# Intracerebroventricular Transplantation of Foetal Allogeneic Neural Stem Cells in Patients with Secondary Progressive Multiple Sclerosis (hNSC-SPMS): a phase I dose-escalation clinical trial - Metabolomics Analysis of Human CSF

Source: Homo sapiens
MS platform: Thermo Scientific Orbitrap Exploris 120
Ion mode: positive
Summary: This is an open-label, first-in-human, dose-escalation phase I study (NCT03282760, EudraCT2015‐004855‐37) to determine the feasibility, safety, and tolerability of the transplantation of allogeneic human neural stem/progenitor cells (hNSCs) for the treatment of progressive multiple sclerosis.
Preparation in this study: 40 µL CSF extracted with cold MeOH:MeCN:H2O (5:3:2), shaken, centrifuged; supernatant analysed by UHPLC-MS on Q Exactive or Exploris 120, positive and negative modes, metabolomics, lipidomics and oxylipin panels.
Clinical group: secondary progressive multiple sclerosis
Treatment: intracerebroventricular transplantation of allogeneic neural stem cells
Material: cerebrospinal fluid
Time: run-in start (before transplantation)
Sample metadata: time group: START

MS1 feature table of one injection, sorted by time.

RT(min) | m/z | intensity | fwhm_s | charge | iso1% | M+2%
1.75 | 232.1544 | 2.9e5 | 2 | - | - | -
1.75 | 166.0862 | 1.4e5 | 2 | - | - | -
1.75 | 235.1854 | 8.3e4 | 1 | - | - | -
1.76 | 173.1285 | 3.7e5 | 1 | - | - | -
1.76 | 633.1506 | 7.9e4 | 8 | - | - | -
1.76 | 232.0274 | 6.6e4 | 1 | - | - | -
1.76 | 413.1416 | 7.5e5 | 1 | - | - | -
1.76 | 293.1909 | 3.4e5 | 1 | - | - | -
1.76 | 155.1179 | 2.0e5 | 2 | - | - | -
1.76 | 174.1125 | 7.4e4 | 2 | - | - | -
1.76 | 117.0912 | 4.5e4 | 2 | - | - | -
1.76 | 411.0937 | 4.0e4 | 9 | - | - | -
1.77 | 298.0969 | 6.5e5 | 1 | - | - | -
1.77 | 247.1289 | 3.5e5 | 1 | - | - | -
1.77 | 259.0138 | 1.7e5 | 2 | - | - | -
1.77 | 136.1122 | 1.1e5 | 2 | - | - | -
1.77 | 229.1547 | 6.7e4 | 1 | - | - | -
1.77 | 135.1017 | 5.0e4 | 2 | - | - | -
1.77 | 391.2317 | 2.7e5 | 1 | - | - | -
1.77 | 171.0628 | 2.2e5 | 1 | - | - | -
1.77 | 256.1755 | 2.0e5 | 1 | - | - | -
1.77 | 146.1176 | 1.5e5 | 2 | - | - | -
1.77 | 284.2068 | 1.4e5 | 1 | - | - | -
1.77 | 258.2177 | 1.2e5 | 1 | - | - | -
1.77 | 163.0342 | 1.2e5 | 3 | - | - | -
1.77 | 223.0842 | 7.9e4 | 1 | - | - | -
1.77 | 224.1281 | 7.8e4 | 14 | - | - | -
1.77 | 126.0914 | 7.3e4 | 1 | - | - | -
1.77 | 123.9645 | 6.6e4 | 3 | - | - | -
1.77 | 238.1074 | 6.2e4 | 1 | - | - | -
1.77 | 230.1862 | 5.2e4 | 1 | - | - | -
1.77 | 125.1075 | 5.1e4 | 1 | - | - | -
1.77 | 169.0184 | 5.0e4 | 2 | - | - | -
1.78 | 149.9560 | 3.7e5 | 22 | - | - | -
1.78 | 152.1070 | 2.1e5 | 1 | - | - | -
1.78 | 183.1129 | 1.2e5 | 1 | - | - | -
1.78 | 88.5092 | 9.3e4 | 8 | - | - | -
1.78 | 169.0971 | 9.2e4 | 2 | - | - | -
1.78 | 257.1472 | 4.1e4 | 4 | - | - | -
1.78 | 112.0181 | 6.0e5 | 48 | - | - | -
1.78 | 261.1444 | 5.3e5 | 1 | - | - | -
1.78 | 159.0916 | 2.4e5 | 1 | - | - | -
1.78 | 599.3906 | 2.0e5 | 1 | - | - | -
1.78 | 880.6027 | 1.6e5 | 1 | - | - | -
1.78 | 121.9663 | 1.3e5 | 3 | - | - | -
1.78 | 99.0139 | 1.3e5 | 4 | - | - | -
1.78 | 253.2162 | 1.1e5 | 66 | - | - | -
1.78 | 227.0791 | 1.0e5 | 1 | - | - | -
1.78 | 195.9934 | 9.9e4 | 49 | - | - | -
1.78 | 213.1233 | 9.1e4 | 2 | - | - | -
1.78 | 192.9762 | 8.2e4 | 20 | - | - | -
1.78 | 117.9597 | 6.5e4 | 2 | - | - | -
1.78 | 365.1935 | 6.2e4 | 6 | - | - | -
1.78 | 344.1815 | 6.1e4 | 1 | - | - | -
1.78 | 172.1332 | 4.7e4 | 2 | - | - | -
1.79 | 305.1571 | 5.6e5 | 1 | - | - | -
1.79 | 140.0683 | 4.7e5 | 2 | - | - | -
1.79 | 113.9639 | 4.3e5 | 54 | - | - | -
1.79 | 199.9879 | 4.3e5 | 43 | - | - | -
1.79 | 283.1752 | 3.9e5 | 1 | - | - | -
1.79 | 244.1544 | 3.4e5 | 1 | - | - | -
1.79 | 203.0540 | 2.8e5 | 1 | - | - | -
1.79 | 182.0691 | 2.7e5 | 1 | - | - | -
1.79 | 628.1952 | 1.4e5 | 61 | - | - | -
1.79 | 114.0735 | 1.3e5 | 54 | - | - | -
1.79 | 115.9643 | 1.3e5 | 48 | - | - | -
1.79 | 115.0755 | 1.0e5 | 2 | - | - | -
1.79 | 90.0085 | 7.2e4 | 7 | - | - | -
1.79 | 227.9828 | 6.9e4 | 14 | - | - | -
1.79 | 174.0292 | 6.0e4 | 2 | - | - | -
1.79 | 156.1020 | 5.5e4 | 3 | - | - | -
1.79 | 87.0918 | 5.4e4 | 2 | - | - | -
1.79 | 362.2255 | 5.0e4 | 65 | - | - | -
1.79 | 634.1508 | 4.9e4 | 2 | - | - | -
1.79 | 127.0755 | 4.9e4 | 2 | - | - | -
1.79 | 172.0968 | 4.7e4 | 4 | - | - | -
1.79 | 630.1923 | 4.5e4 | 4 | - | - | -
1.79 | 141.0911 | 4.5e4 | 9 | - | - | -
1.79 | 171.1016 | 4.5e4 | 3 | - | - | -
1.79 | 178.9907 | 4.2e4 | 50 | - | - | -
1.79 | 635.1508 | 4.1e4 | 2 | - | - | -
1.79 | 170.1176 | 4.0e4 | 4 | - | - | -
1.79 | 295.1288 | 3.8e5 | 1 | - | - | -
1.79 | 169.1336 | 3.4e5 | 1 | - | - | -
1.79 | 154.9903 | 3.2e5 | 5 | - | - | -
1.79 | 158.0964 | 1.9e5 | 1 | - | - | -
1.79 | 94.0452 | 1.9e5 | 6 | - | - | -
1.79 | 172.0402 | 1.9e5 | 1 | - | - | -
1.79 | 197.1285 | 1.8e5 | 1 | - | - | -
1.79 | 559.1316 | 1.7e5 | 7 | 1 | 37 | 20
1.79 | 344.2279 | 1.7e5 | 1 | - | - | -
1.79 | 190.9793 | 1.4e5 | 27 | - | - | -
1.79 | 405.2385 | 1.3e5 | 67 | - | - | -
1.79 | 485.1128 | 1.2e5 | 11 | 1 | 40 | -
1.79 | 152.0706 | 9.5e4 | 2 | - | - | -
1.79 | 174.1277 | 7.4e4 | 53 | - | - | -
1.79 | 83.0605 | 7.4e4 | 2 | - | - | -
1.79 | 220.0581 | 5.7e4 | 1 | - | - | -
1.79 | 157.9885 | 5.7e4 | 6 | - | - | -
1.79 | 155.0703 | 5.2e4 | 18 | - | - | -
1.79 | 112.5198 | 5.2e4 | 6 | - | - | -
1.79 | 169.0859 | 5.1e4 | 16 | - | - | -
1.79 | 131.5336 | 4.9e4 | 4 | - | - | -
1.79 | 180.1016 | 4.6e4 | 2 | - | - | -
1.79 | 113.0599 | 4.5e4 | 2 | - | - | -
1.79 | 158.9860 | 4.3e4 | 5 | - | - | -
1.79 | 143.0703 | 4.3e4 | 3 | - | - | -
1.79 | 235.2057 | 4.2e4 | 65 | - | - | -
1.80 | 183.0991 | 5.3e5 | 1 | - | - | -
1.80 | 158.1176 | 2.1e5 | 2 | - | - | -
1.80 | 303.9993 | 1.9e5 | 1 | - | - | -
1.80 | 349.1834 | 1.6e5 | 1 | - | - | -
1.80 | 111.5221 | 1.4e5 | 6 | - | - | -
1.80 | 110.5219 | 1.1e5 | 4 | - | - | -
1.80 | 160.0968 | 1.0e5 | 1 | - | - | -
1.80 | 170.4693 | 8.4e4 | 2 | - | - | -
1.80 | 145.9855 | 8.2e4 | 3 | - | - | -
1.80 | 327.2015 | 7.3e4 | 1 | - | - | -
1.80 | 227.1252 | 6.0e4 | 2 | - | - | -
1.80 | 142.0863 | 5.3e4 | 2 | - | - | -
1.80 | 169.0347 | 4.7e4 | 1 | - | - | -
1.80 | 143.1067 | 1.4e5 | 1 | - | - | -
1.80 | 118.5278 | 1.4e5 | 53 | - | - | -
1.80 | 150.1277 | 1.1e5 | 1 | - | - | -
1.80 | 109.0226 | 7.9e4 | 4 | - | - | -
1.80 | 255.1566 | 6.7e4 | 1 | - | - | -
1.80 | 201.1105 | 5.6e4 | 2 | - | - | -
1.80 | 903.1453 | 2.2e5 | 1 | - | - | -
1.80 | 109.5218 | 8.5e4 | 4 | - | - | -
1.80 | 113.0169 | 8.4e4 | 7 | - | - | -
1.81 | 892.5802 | 3.2e5 | 1 | - | - | -
1.81 | 836.9191 | 3.1e5 | 1 | - | - | -
1.81 | 893.7116 | 1.6e5 | 1 | - | - | -
1.81 | 837.2921 | 1.5e5 | 2 | - | - | -
1.81 | 892.9131 | 1.3e5 | 1 | - | - | -
1.81 | 788.6299 | 1.0e5 | 1 | - | - | -
1.81 | 894.1135 | 7.0e4 | 1 | - | - | -
1.82 | 838.2332 | 8.3e4 | 2 | - | - | -
1.82 | 788.8072 | 6.2e4 | 1 | - | - | -
1.82 | 794.3210 | 2.9e5 | 1 | - | - | -
1.82 | 841.2241 | 1.4e5 | 2 | - | - | -
1.82 | 882.6342 | 1.2e5 | 1 | - | - | -
1.83 | 756.4497 | 3.6e5 | 1 | 1 | 48 | -
1.83 | 757.3048 | 3.3e5 | 1 | - | - | -
1.83 | 794.2213 | 3.2e5 | 1 | 1 | 35 | -
1.83 | 756.5914 | 2.8e5 | 1 | - | - | -
1.83 | 756.5451 | 2.8e5 | 1 | - | - | -
1.83 | 756.3533 | 2.5e5 | 1 | - | - | -
1.83 | 794.1717 | 2.3e5 | 1 | - | - | -
1.83 | 794.4205 | 2.2e5 | 1 | - | - | -
1.83 | 722.2466 | 2.1e5 | 1 | - | - | -
1.83 | 882.3005 | 2.1e5 | 1 | - | - | -
1.83 | 797.0543 | 2.0e5 | 1 | - | - | -
1.83 | 688.5499 | 2.0e5 | 1 | - | - | -
1.83 | 794.1198 | 1.9e5 | 4 | - | - | -
1.83 | 794.3711 | 1.8e5 | 1 | - | - | -
1.83 | 882.5220 | 1.7e5 | 4 | - | - | -
1.83 | 794.0707 | 1.7e5 | 1 | - | - | -
1.83 | 882.4115 | 1.6e5 | 4 | - | - | -
1.83 | 882.5799 | 1.4e5 | 1 | - | - | -
1.83 | 934.2004 | 1.4e5 | 1 | - | - | -
1.83 | 722.1573 | 1.4e5 | 3 | - | - | -
1.83 | 797.3195 | 1.4e5 | 1 | - | - | -
1.83 | 835.8124 | 1.3e5 | 1 | - | - | -
1.83 | 690.7582 | 1.0e5 | 2 | - | - | -
1.83 | 723.3357 | 9.9e4 | 1 | - | - | -
1.83 | 722.4772 | 9.7e4 | 1 | - | - | -
1.83 | 721.4318 | 9.6e4 | 3 | - | - | -
1.83 | 797.2679 | 8.9e4 | 1 | - | - | -
1.83 | 836.0746 | 2.3e5 | 2 | - | - | -
1.83 | 688.4582 | 1.4e5 | 1 | - | - | -
1.83 | 794.0217 | 1.2e5 | 1 | - | - | -
1.83 | 838.2896 | 1.0e5 | 2 | - | - | -
1.83 | 689.2751 | 9.3e4 | 3 | - | - | -
1.83 | 883.2440 | 8.9e4 | 1 | - | - | -
1.84 | 836.8094 | 8.5e4 | 1 | - | - | -
1.84 | 195.0877 | 5.2e5 | 4 | - | - | -
1.84 | 90.5259 | 4.1e5 | 4 | - | - | -
1.84 | 82.5371 | 3.3e5 | 4 | - | - | -
1.84 | 837.0224 | 1.4e5 | 1 | - | - | -
1.84 | 283.1877 | 1.3e5 | 2 | - | - | -
1.84 | 89.0084 | 1.1e5 | 11 | - | - | -
1.85 | 331.2844 | 7.3e5 | 17 | - | - | -
1.85 | 213.1417 | 6.2e5 | 1 | - | - | -
1.85 | 385.2198 | 5.5e5 | 1 | - | - | -
1.85 | 111.5193 | 3.9e5 | 9 | - | - | -
1.85 | 102.0340 | 3.6e5 | 6 | - | - | -
1.85 | 269.1723 | 3.5e5 | 2 | - | - | -
1.85 | 363.2379 | 3.4e5 | 1 | - | - | -
1.85 | 99.0137 | 2.7e5 | 2 | - | - | -
1.85 | 110.5217 | 2.1e5 | 2 | - | - | -
1.85 | 81.5206 | 2.0e5 | 4 | - | - | -
1.85 | 299.2581 | 1.9e5 | 10 | - | - | -
1.85 | 181.0720 | 1.7e5 | 5 | - | - | -
1.85 | 171.1379 | 1.4e5 | 2 | - | - | -
1.85 | 171.9930 | 1.3e5 | 4 | - | - | -
1.85 | 90.0082 | 1.2e5 | 3 | - | - | -
1.85 | 91.0060 | 1.1e5 | 4 | - | - | -
1.85 | 141.0911 | 1.0e5 | 3 | - | - | -
1.85 | 149.9528 | 9.7e4 | 4 | - | - | -
1.85 | 759.3033 | 9.1e4 | 2 | - | - | -
1.85 | 95.0605 | 3.3e5 | 3 | - | - | -
1.85 | 186.9562 | 2.8e5 | 4 | - | - | -
1.85 | 343.2116 | 2.5e5 | 14 | - | - | -
1.85 | 102.0552 | 2.2e5 | 7 | - | - | -
1.85 | 464.1303 | 2.0e5 | 10 | - | - | -
1.85 | 721.0971 | 2.0e5 | 2 | - | - | -
1.85 | 836.1283 | 1.9e5 | 3 | - | - | -
1.85 | 144.0656 | 1.8e5 | 11 | - | - | -
1.85 | 111.5220 | 1.8e5 | 9 | - | - | -
1.85 | 190.9793 | 1.7e5 | 6 | - | - | -
1.85 | 359.3156 | 1.7e5 | 19 | - | - | -
1.85 | 195.9934 | 1.3e5 | 16 | - | - | -
1.85 | 113.0169 | 1.3e5 | 11 | - | - | -
1.85 | 883.1902 | 1.2e5 | 4 | - | - | -
1.85 | 253.2162 | 1.2e5 | 9 | - | - | -
1.85 | 884.8008 | 1.1e5 | 3 | - | - | -
1.85 | 128.0707 | 1.0e5 | 11 | - | - | -
1.85 | 283.2632 | 1.0e5 | 15 | - | - | -
1.85 | 667.1769 | 9.6e4 | 18 | - | - | -
1.85 | 303.8837 | 9.2e4 | 3 | - | - | -
1.85 | 314.2771 | 7.5e4 | 13 | - | - | -
1.86 | 329.1596 | 5.6e5 | 15 | - | - | -
1.86 | 271.2268 | 3.2e5 | 14 | - | - | -
1.86 | 119.0857 | 3.0e5 | 15 | - | - | -
1.86 | 209.1285 | 2.9e5 | 2 | - | - | -
1.86 | 199.9879 | 2.1e5 | 4 | - | - | -
1.86 | 114.0664 | 1.3e5 | 19 | - | - | -
1.86 | 405.2385 | 1.3e5 | 13 | - | - | -
1.86 | 176.9718 | 1.2e5 | 4 | - | - | -
1.86 | 836.9696 | 1.1e5 | 2 | - | - | -
1.86 | 91.5047 | 1.1e5 | 5 | - | - | -
1.86 | 152.0473 | 1.1e5 | 8 | - | - | -
1.86 | 112.5197 | 1.0e5 | 4 | - | - | -
1.86 | 93.5039 | 9.0e4 | 8 | - | - | -
1.86 | 253.1408 | 8.5e4 | 2 | - | - | -
1.86 | 124.0394 | 8.4e4 | 6 | - | - | -
1.86 | 690.9749 | 7.5e4 | 3 | - | - | -
1.86 | 145.0495 | 3.7e5 | 10 | - | - | -
1.86 | 257.1680 | 1.8e5 | 2 | - | - | -
1.86 | 98.0137 | 1.8e5 | 8 | - | - | -
1.86 | 332.2877 | 1.5e5 | 17 | - | - | -
1.86 | 73.0647 | 1.3e5 | 1 | - | - | -
1.86 | 256.2635 | 1.2e5 | 12 | - | - | -
1.86 | 158.0028 | 1.0e5 | 3 | - | - | -
1.86 | 169.0859 | 9.5e4 | 4 | - | - | -
1.86 | 838.9176 | 8.2e4 | 4 | - | - | -
1.86 | 269.1383 | 7.8e4 | 2 | - | - | -
1.87 | 140.0683 | 5.1e5 | 7 | - | - | -
1.87 | 313.2737 | 3.5e5 | 15 | - | - | -
1.87 | 255.2319 | 1.5e5 | 15 | - | - | -
1.87 | 126.0551 | 9.3e4 | 7 | - | - | -
1.87 | 200.9723 | 8.3e4 | 5 | - | - | -
1.87 | 157.9885 | 7.9e4 | 6 | - | - | -
1.87 | 100.0759 | 3.1e5 | 14 | - | - | -
1.87 | 127.0391 | 2.8e5 | 8 | - | - | -
1.87 | 321.1309 | 2.4e5 | 1 | - | - | -
1.87 | 121.0649 | 1.6e5 | 5 | - | - | -
1.87 | 110.0602 | 1.5e5 | 1 | - | - | -
1.87 | 156.9906 | 1.3e5 | 8 | - | - | -
1.87 | 169.1223 | 9.8e4 | 2 | - | - | -
1.87 | 123.0806 | 9.6e4 | 1 | - | - | -
1.87 | 330.1629 | 9.5e4 | 13 | - | - | -
1.87 | 152.0706 | 9.2e4 | 2 | - | - | -
1.88 | 149.1173 | 6.9e5 | 1 | - | - | -
1.88 | 84.0445 | 3.6e5 | 7 | - | - | -
1.88 | 94.0452 | 2.9e5 | 9 | - | - | -
1.88 | 130.1591 | 1.4e5 | 17 | - | - | -
1.88 | 90.0083 | 1.3e5 | 2 | - | - | -
1.88 | 115.9642 | 1.3e5 | 7 | - | - | -
1.88 | 297.2425 | 1.3e5 | 15 | - | - | -
1.88 | 173.0301 | 6.0e4 | 3 | - | - | -
1.88 | 197.1285 | 3.5e5 | 2 | - | - | -
1.88 | 441.2461 | 3.2e5 | 1 | - | - | -
1.88 | 170.0964 | 1.8e5 | 16 | - | - | -
1.88 | 269.2112 | 1.6e5 | 15 | - | - | -
1.88 | 411.0939 | 9.4e4 | 4 | - | - | -
1.88 | 146.0812 | 5.8e4 | 7 | - | - | -
1.88 | 178.9907 | 5.0e4 | 13 | - | - | -
1.89 | 194.1151 | 2.2e5 | 2 | - | - | -
1.89 | 88.5092 | 1.5e5 | 12 | - | - | -
1.89 | 172.1332 | 1.2e5 | 3 | - | - | -
1.89 | 116.1071 | 7.8e4 | 2 | - | - | -
1.89 | 863.1048 | 6.7e4 | 2 | - | - | -
1.89 | 155.1067 | 6.6e4 | 9 | - | - | -
1.89 | 241.1800 | 5.5e4 | 3 | - | - | -
1.89 | 215.1253 | 5.5e5 | 1 | - | - | -
1.89 | 97.5145 | 2.7e5 | 12 | - | - | -
1.89 | 99.0138 | 2.6e5 | 1 | - | - | -
1.89 | 165.0910 | 1.1e5 | 1 | - | - | -
1.89 | 102.5094 | 1.0e5 | 6 | - | - | -
1.89 | 281.1722 | 9.5e4 | 3 | - | - | -
1.89 | 282.2792 | 6.3e4 | 14 | - | - | -
1.89 | 339.1414 | 5.4e4 | 3 | - | - | -
1.89 | 118.0501 | 4.9e4 | 7 | - | - | -
1.89 | 170.1175 | 4.6e4 | 8 | - | - | -
1.89 | 273.1672 | 3.6e5 | 1 | - | - | -
1.89 | 265.1046 | 1.1e5 | 2 | - | - | -
1.89 | 155.0703 | 6.5e4 | 3 | - | - | -
1.89 | 108.0151 | 4.8e4 | 8 | - | - | -
1.90 | 131.9743 | 1.9e5 | 9 | - | - | -
1.90 | 90.0085 | 1.6e5 | 5 | - | - | -
1.90 | 109.1014 | 1.5e5 | 2 | - | - | -
1.90 | 303.0584 | 1.1e5 | 5 | - | - | -
1.90 | 132.1020 | 9.8e4 | 12 | - | - | -
1.90 | 115.0753 | 8.9e4 | 4 | - | - | -
1.90 | 158.9861 | 7.8e4 | 5 | - | - | -
1.90 | 311.2195 | 5.2e4 | 3 | - | - | -
1.90 | 213.1598 | 5.4e5 | 1 | - | - | -
1.90 | 153.1274 | 1.4e5 | 1 | - | - | -
1.90 | 465.1270 | 1.1e5 | 10 | - | - | -
1.90 | 237.2213 | 4.4e4 | 4 | - | - | -
1.90 | 157.0132 | 4.3e4 | 10 | - | - | -
1.91 | 246.2428 | 7.4e5 | 1 | - | - | -
1.91 | 175.0341 | 6.2e5 | 3 | - | - | -
1.91 | 137.1325 | 2.5e5 | 1 | - | - | -
1.91 | 445.2773 | 1.1e5 | 2 | - | - | -
1.91 | 135.1169 | 9.4e4 | 1 | - | - | -
1.91 | 423.2953 | 7.3e4 | 1 | - | - | -
1.91 | 259.1541 | 6.7e4 | 8 | - | - | -
1.91 | 115.0157 | 6.5e4 | 6 | - | - | -
1.91 | 362.2255 | 5.3e4 | 12 | - | - | -
1.91 | 325.1624 | 5.0e4 | 7 | - | - | -
1.91 | 267.0427 | 4.6e4 | 2 | - | - | -
1.91 | 194.1176 | 4.5e4 | 2 | - | - | -
1.91 | 100.0141 | 4.3e4 | 2 | - | - | -
1.91 | 441.2460 | 3.6e5 | 1 | - | - | -
1.91 | 311.0091 | 1.1e5 | 2 | - | - | -
1.91 | 112.5195 | 7.8e4 | 4 | - | - | -
1.91 | 448.2907 | 7.6e4 | 4 | - | - | -
1.91 | 285.1307 | 6.1e4 | 2 | - | - | -
1.91 | 247.1441 | 5.2e4 | 1 | - | - | -
1.91 | 155.9924 | 5.0e4 | 5 | - | - | -
1.91 | 235.0941 | 4.9e4 | 2 | - | - | -
1.91 | 95.0857 | 3.9e4 | 1 | - | - | -
1.91 | 285.2425 | 3.9e4 | 3 | - | - | -
1.92 | 554.1762 | 3.1e5 | 6 | 1 | 41 | 30
1.92 | 269.1360 | 2.2e5 | 1 | - | - | -
1.92 | 314.2326 | 1.9e5 | 1 | - | - | -
1.92 | 239.1616 | 1.7e5 | 2 | - | - | -
1.92 | 198.1488 | 1.3e5 | 1 | - | - | -
1.92 | 273.0969 | 8.6e4 | 14 | - | - | -
1.92 | 309.1673 | 6.4e4 | 4 | - | - | -
1.92 | 383.2042 | 6.1e4 | 19 | - | - | -
1.92 | 253.1408 | 5.4e4 | 3 | - | - | -
1.92 | 151.0754 | 4.3e4 | 6 | - | - | -
1.92 | 585.2711 | 5.7e5 | 1 | - | - | -
1.92 | 171.0139 | 3.9e5 | 1 | - | - | -
1.92 | 194.0299 | 3.3e5 | 1 | - | - | -
1.92 | 341.0335 | 1.5e5 | 2 | - | - | -
1.92 | 77.9988 | 1.3e5 | 9 | - | - | -
1.92 | 291.1956 | 9.7e4 | 1 | - | - | -
1.92 | 138.0550 | 6.5e4 | 2 | - | - | -
1.92 | 309.2060 | 6.1e4 | 2 | - | - | -
1.92 | 205.0971 | 5.9e4 | 1 | - | - | -
1.92 | 103.5078 | 5.3e4 | 5 | - | - | -
1.92 | 271.1151 | 5.2e4 | 3 | - | - | -
1.92 | 201.1122 | 5.1e4 | 5 | - | - | -
1.92 | 277.1046 | 4.8e4 | 2 | - | - | -
1.93 | 267.1566 | 3.1e5 | 2 | - | - | -
1.93 | 367.2091 | 2.9e5 | 1 | 1 | 20 | -
1.93 | 153.0546 | 2.7e5 | 1 | - | - | -
1.93 | 265.0355 | 1.9e5 | 2 | - | - | -
1.93 | 127.1119 | 1.6e5 | 2 | - | - | -
1.93 | 145.1223 | 1.1e5 | 2 | - | - | -
1.93 | 225.0429 | 1.1e5 | 1 | - | - | -
1.93 | 227.1642 | 8.6e4 | 1 | - | - | -
1.93 | 417.0318 | 8.6e4 | 1 | - | - | -
1.93 | 223.0939 | 7.4e4 | 2 | - | - | -
1.93 | 337.1623 | 5.7e4 | 5 | - | - | -
1.93 | 353.1573 | 5.3e4 | 4 | - | - | -
1.93 | 185.1172 | 4.5e4 | 3 | - | - | -
1.93 | 345.2272 | 3.0e5 | 1 | - | - | -
1.93 | 158.0634 | 2.8e5 | 1 | - | - | -
1.93 | 118.5278 | 2.0e5 | 14 | - | - | -
1.93 | 131.5336 | 1.9e5 | 16 | - | - | -
1.93 | 287.0174 | 1.8e5 | 2 | - | - | -
1.93 | 128.1071 | 6.1e4 | 5 | - | - | -
1.93 | 211.1329 | 5.7e4 | 6 | - | - | -
1.93 | 116.5243 | 5.4e4 | 8 | - | - | -
1.93 | 159.1128 | 4.9e4 | 6 | - | - | -
1.93 | 302.0200 | 5.1e5 | 1 | - | - | -
1.93 | 191.0710 | 4.0e5 | 1 | - | - | -
1.93 | 158.9641 | 3.7e5 | 1 | - | - | -
1.93 | 159.9692 | 3.4e5 | 1 | - | - | -
1.93 | 223.9884 | 3.2e5 | 18 | - | - | -
1.93 | 192.0506 | 2.8e5 | 1 | - | - | -
1.93 | 135.0030 | 2.8e5 | 1 | - | - | -
1.93 | 151.0241 | 2.5e5 | 1 | - | - | -
1.93 | 199.1693 | 2.2e5 | 1 | - | - | -
1.93 | 172.9563 | 2.2e5 | 11 | - | - | -
1.93 | 283.0305 | 2.1e5 | 2 | - | - | -
1.93 | 180.9898 | 1.6e5 | 1 | - | - | -
1.93 | 272.2585 | 1.6e5 | 1 | - | - | -
1.93 | 80.9479 | 1.3e5 | 2 | - | - | -
1.93 | 186.9810 | 1.1e5 | 1 | - | - | -
1.93 | 139.9880 | 9.4e4 | 12 | - | - | -
1.93 | 185.9833 | 8.6e4 | 1 | - | - | -
1.93 | 181.9882 | 8.6e4 | 1 | - | - | -
1.93 | 208.0820 | 8.3e4 | 1 | - | - | -
